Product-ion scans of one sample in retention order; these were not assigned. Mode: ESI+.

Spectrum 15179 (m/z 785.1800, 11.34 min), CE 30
m/z        INTENSITY
---------------------
184.0734   100
185.0767   4

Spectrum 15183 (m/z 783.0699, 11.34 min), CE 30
m/z        INTENSITY
---------------------
184.0732   100

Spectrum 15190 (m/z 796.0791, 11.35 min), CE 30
m/z        INTENSITY
---------------------
184.0734   100

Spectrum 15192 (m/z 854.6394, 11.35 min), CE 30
m/z        INTENSITY
---------------------
184.0727   100
192.0936   18
508.4688   19
779.3953   16

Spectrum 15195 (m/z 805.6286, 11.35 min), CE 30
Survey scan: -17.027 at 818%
m/z        INTENSITY
---------------------
86.0963    23
109.1004   4
146.9817   100
184.0733   33
465.2362   5
601.5187   29
623.3709   5
623.5004   97
747.4926   41

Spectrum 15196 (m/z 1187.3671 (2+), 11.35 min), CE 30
m/z        INTENSITY
---------------------
184.0733   100
187.2263   7
187.2482   7
260.3810   7
306.9246   7
460.3775   7
502.3289   10
504.3411   15
623.5051   20
624.5102   9
747.4985   17
784.5916   21
806.5718   34
807.5703   9

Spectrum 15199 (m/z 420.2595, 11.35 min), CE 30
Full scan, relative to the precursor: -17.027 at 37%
m/z        INTENSITY
---------------------
60.7068    90
63.8168    89
65.1939    91
92.9507    85
104.5269   100
298.2283   96

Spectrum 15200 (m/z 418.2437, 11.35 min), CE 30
m/z        INTENSITY
---------------------
56.9249    73
89.8911    100
100.9361   85
116.1502   77
171.1411   72

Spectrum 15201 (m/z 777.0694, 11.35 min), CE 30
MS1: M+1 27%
m/z        INTENSITY
---------------------
86.0967    7
146.9827   21
184.0735   100
295.8573   9
709.5044   8

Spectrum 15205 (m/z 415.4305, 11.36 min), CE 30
m/z        INTENSITY
---------------------
119.0850   89
128.0477   86
195.1583   100
379.8560   80

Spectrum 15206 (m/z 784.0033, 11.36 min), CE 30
m/z        INTENSITY
---------------------
184.0735   100

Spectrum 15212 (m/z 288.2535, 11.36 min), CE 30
m/z        INTENSITY
---------------------
63.9042    38
88.0758    40
106.0863   100
187.7781   49
236.1959   48

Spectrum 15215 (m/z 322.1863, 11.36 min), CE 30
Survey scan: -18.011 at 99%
m/z        INTENSITY
---------------------
60.9113    93
65.8062    85
78.6660    94
83.1464    100
97.0518    97
115.0519   86
218.7104   97
309.5801   93

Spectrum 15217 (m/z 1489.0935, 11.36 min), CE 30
m/z        INTENSITY
---------------------
184.0735   100
249.8775   18
296.3165   18

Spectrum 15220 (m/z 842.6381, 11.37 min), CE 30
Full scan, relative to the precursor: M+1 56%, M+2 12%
m/z        INTENSITY
---------------------
184.0733   100
784.5899   5

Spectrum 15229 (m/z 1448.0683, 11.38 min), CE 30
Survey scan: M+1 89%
m/z        INTENSITY
---------------------
184.0730   100
198.1402   14
271.1233   14
329.1345   14
395.1622   13
410.4236   13
438.3209   13
489.3904   15
995.3278   14
1008.8046  15

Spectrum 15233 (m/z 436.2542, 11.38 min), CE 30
m/z        INTENSITY
---------------------
75.9852    97
149.0234   98
216.1616   100
334.6941   98

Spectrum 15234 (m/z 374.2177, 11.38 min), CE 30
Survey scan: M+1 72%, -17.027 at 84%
m/z        INTENSITY
---------------------
67.3011    100
70.2719    84
76.2770    81
164.4022   88

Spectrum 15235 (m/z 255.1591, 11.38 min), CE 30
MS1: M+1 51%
m/z        INTENSITY
---------------------
54.2625    84
81.1602    100

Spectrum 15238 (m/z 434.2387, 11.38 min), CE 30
m/z        INTENSITY
---------------------
55.7900    82
64.2661    87
71.4918    100
77.4108    78
87.9330    80
117.4273   84
207.3069   83

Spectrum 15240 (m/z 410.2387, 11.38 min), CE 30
m/z        INTENSITY
---------------------
56.3891    77
70.8832    96
193.3935   85
289.9678   100
380.4971   84
397.3435   89

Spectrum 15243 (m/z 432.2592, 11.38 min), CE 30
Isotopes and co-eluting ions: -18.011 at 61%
m/z        INTENSITY
---------------------
82.9016    82
98.1041    84
124.1399   82
175.1420   85
184.8591   80
194.8139   88
216.1286   87
221.0751   84
258.8225   100
262.8834   79
298.1081   79
317.7281   82
321.2494   80
405.8078   100

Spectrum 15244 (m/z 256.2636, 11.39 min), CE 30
m/z        INTENSITY
---------------------
51.2964    19
71.1334    17
77.4155    15
127.2964   16
256.2640   100

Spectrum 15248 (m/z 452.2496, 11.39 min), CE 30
m/z        INTENSITY
---------------------
89.0600    92
276.1657   87
407.0041   100
419.2993   83

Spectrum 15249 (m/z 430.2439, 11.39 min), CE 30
m/z        INTENSITY
---------------------
67.6372    96
201.7867   96
410.6441   100

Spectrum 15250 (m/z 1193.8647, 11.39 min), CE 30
m/z        INTENSITY
---------------------
184.0734   100
976.1215   17

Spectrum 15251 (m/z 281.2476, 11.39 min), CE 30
m/z        INTENSITY
---------------------
74.1450    82
79.6271    68
207.5060   100

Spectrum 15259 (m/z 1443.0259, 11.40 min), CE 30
m/z        INTENSITY
---------------------
172.0042   62
377.7242   55
549.4866   84
594.6342   65
611.5001   82
612.5046   100

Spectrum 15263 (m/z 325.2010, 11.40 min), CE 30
m/z        INTENSITY
---------------------
60.9989    98
69.9199    88
71.9828    90
72.0496    91
77.9235    100
82.9374    90
140.0617   91
152.0111   97
170.9310   85
171.9597   92
187.9464   87
222.1222   86
254.7847   88
303.2529   91

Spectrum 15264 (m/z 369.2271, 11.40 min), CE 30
m/z        INTENSITY
---------------------
60.9531    100
133.9754   87
145.1462   86
267.7372   91
310.9174   95

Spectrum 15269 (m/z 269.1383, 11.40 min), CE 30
m/z        INTENSITY
---------------------
57.0580    94
64.8625    78
83.7535    70
96.8035    93
109.1014   100

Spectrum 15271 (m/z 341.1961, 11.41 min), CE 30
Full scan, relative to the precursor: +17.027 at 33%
m/z        INTENSITY
---------------------
52.7612    80
168.9634   100
278.5489   94

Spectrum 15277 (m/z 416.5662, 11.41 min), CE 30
m/z        INTENSITY
---------------------
61.0137    100
97.0499    90
173.8859   93
177.8296   79

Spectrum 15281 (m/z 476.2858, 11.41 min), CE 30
m/z        INTENSITY
---------------------
52.2834    83
58.2382    82
93.3469    88
96.1090    100
116.9765   83
192.7108   89
278.6405   98
410.9127   90

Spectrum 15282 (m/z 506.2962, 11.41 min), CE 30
m/z        INTENSITY
---------------------
85.5237    98
186.4853   97
319.7697   100

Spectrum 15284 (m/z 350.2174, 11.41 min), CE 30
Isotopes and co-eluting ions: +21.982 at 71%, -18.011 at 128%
m/z        INTENSITY
---------------------
59.3255    99
72.1814    100
75.6175    93
120.1782   100
143.1172   95
158.5898   91

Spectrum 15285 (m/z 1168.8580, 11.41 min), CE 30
m/z        INTENSITY
---------------------
139.8479   6
146.9825   13
184.0733   100
214.8144   5
309.7645   6
381.7515   6
502.3292   8
504.3415   8
597.2584   5
623.5056   12
747.4888   7
768.5627   7
806.5704   9
807.5577   5

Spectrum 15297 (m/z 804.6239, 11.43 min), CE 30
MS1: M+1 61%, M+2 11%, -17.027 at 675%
m/z        INTENSITY
---------------------
86.0964    5
184.0733   100
746.5678   4

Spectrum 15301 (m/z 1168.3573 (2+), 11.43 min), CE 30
m/z        INTENSITY
---------------------
184.0732   100
187.3015   9
502.3293   11
504.3518   12
709.4696   11
765.9597   9
784.5938   9
806.5663   17
868.6959   9
895.5820   10
1413.4442  8
1640.9998  9
2082.9089  9
2119.1035  8

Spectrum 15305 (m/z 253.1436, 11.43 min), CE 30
m/z        INTENSITY
---------------------
101.5223   100
114.9929   93
231.7217   87

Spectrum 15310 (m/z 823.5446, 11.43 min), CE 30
m/z        INTENSITY
---------------------
184.0732   100
185.0768   11

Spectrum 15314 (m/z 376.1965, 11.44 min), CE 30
m/z        INTENSITY
---------------------
83.9740    88
91.1085    100
99.0447    99
115.0749   91
120.1407   90

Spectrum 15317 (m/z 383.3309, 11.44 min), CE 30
m/z        INTENSITY
---------------------
76.9362    19
187.0187   20
229.8958   21
383.3307   100

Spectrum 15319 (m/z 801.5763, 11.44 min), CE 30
m/z        INTENSITY
---------------------
113.1374   13
184.0733   100
186.0784   15
192.9847   15
522.2786   17

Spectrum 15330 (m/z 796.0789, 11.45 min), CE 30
m/z        INTENSITY
---------------------
184.0735   100

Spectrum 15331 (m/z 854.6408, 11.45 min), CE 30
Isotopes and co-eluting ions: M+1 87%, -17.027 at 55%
m/z        INTENSITY
---------------------
184.0730   100
236.1241   7
308.4395   8
687.8145   8

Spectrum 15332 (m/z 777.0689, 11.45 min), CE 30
m/z        INTENSITY
---------------------
86.0964    11
146.9816   13
167.1529   7
184.0734   100
243.1267   6
365.8834   6
504.3464   10
585.4886   12
603.5400   14
623.5063   8
768.5496   8

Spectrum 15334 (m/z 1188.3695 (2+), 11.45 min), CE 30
m/z        INTENSITY
---------------------
184.0725   100
185.0744   16
204.8346   12
489.2664   12
623.4985   17
648.6211   14
747.4918   14
748.4828   15
784.5851   14
806.5662   16
1768.1193  18
2366.4690  16

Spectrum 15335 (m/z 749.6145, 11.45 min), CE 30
m/z        INTENSITY
---------------------
86.0964    4
184.0732   100
185.0767   27
186.0776   19

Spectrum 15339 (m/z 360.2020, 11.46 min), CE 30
m/z        INTENSITY
---------------------
50.5379    99
59.7147    100
120.6943   96
301.4838   89
316.3934   91

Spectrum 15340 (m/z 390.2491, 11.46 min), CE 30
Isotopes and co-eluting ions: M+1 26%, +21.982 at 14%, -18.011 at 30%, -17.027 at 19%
m/z        INTENSITY
---------------------
50.3115    21
69.6194    22
88.1121    31
149.0232   100
155.2666   20

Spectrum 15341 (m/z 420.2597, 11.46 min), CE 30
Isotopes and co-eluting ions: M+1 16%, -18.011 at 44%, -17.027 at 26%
m/z        INTENSITY
---------------------
61.4541    87
79.2529    100
83.4696    100
105.1247   90
125.4614   92

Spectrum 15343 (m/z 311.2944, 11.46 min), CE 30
m/z        INTENSITY
---------------------
50.0039    100
55.3281    93
66.6054    91
81.3748    97
90.5971    89
115.7074   98
139.2802   94
162.8949   99

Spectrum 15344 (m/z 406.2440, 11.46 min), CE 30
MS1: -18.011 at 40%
m/z        INTENSITY
---------------------
196.2100   73
220.1737   80
230.0558   100
300.2054   80

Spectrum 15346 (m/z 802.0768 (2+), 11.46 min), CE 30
m/z        INTENSITY
---------------------
158.3988   20
184.0558   20
184.0729   100
236.8544   21
249.5075   19
361.2400   20
759.5093   17
928.1715   17

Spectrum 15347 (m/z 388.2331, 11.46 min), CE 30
m/z        INTENSITY
---------------------
51.4922    97
56.7286    95
60.5510    79
80.7101    79
88.1125    100
93.8223    76
123.4057   83
158.0647   89
178.5811   80

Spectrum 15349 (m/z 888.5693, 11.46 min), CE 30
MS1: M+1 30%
m/z        INTENSITY
---------------------
114.9403   40
146.9823   46
186.7844   35
190.0756   35
478.9306   37
601.5229   40
623.5007   100
747.4922   88
793.8039   42
806.5729   80

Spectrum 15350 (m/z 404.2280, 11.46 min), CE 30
m/z        INTENSITY
---------------------
57.2871    75
66.8653    79
70.4211    83
73.2031    78
88.1122    89
138.2936   76
167.7169   75
203.0161   100
398.4087   82

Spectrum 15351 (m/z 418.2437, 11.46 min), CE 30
m/z        INTENSITY
---------------------
64.7345    97
67.1990    93
73.4475    92
90.3618    90
346.2211   100

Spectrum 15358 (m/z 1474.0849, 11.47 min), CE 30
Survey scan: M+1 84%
m/z        INTENSITY
---------------------
184.0733   100
784.5832   8

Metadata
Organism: Caenorhabditis elegans
Instrument: Thermo Orbitrap ID-X Tribrid
Method: positive mode lipidomics, C18
Genotype: wild type
Material: whole worms (day 1 adults)
Time: day 1 adult
Medium: NGM plates with OP50, 51 mM NaCl
Sample: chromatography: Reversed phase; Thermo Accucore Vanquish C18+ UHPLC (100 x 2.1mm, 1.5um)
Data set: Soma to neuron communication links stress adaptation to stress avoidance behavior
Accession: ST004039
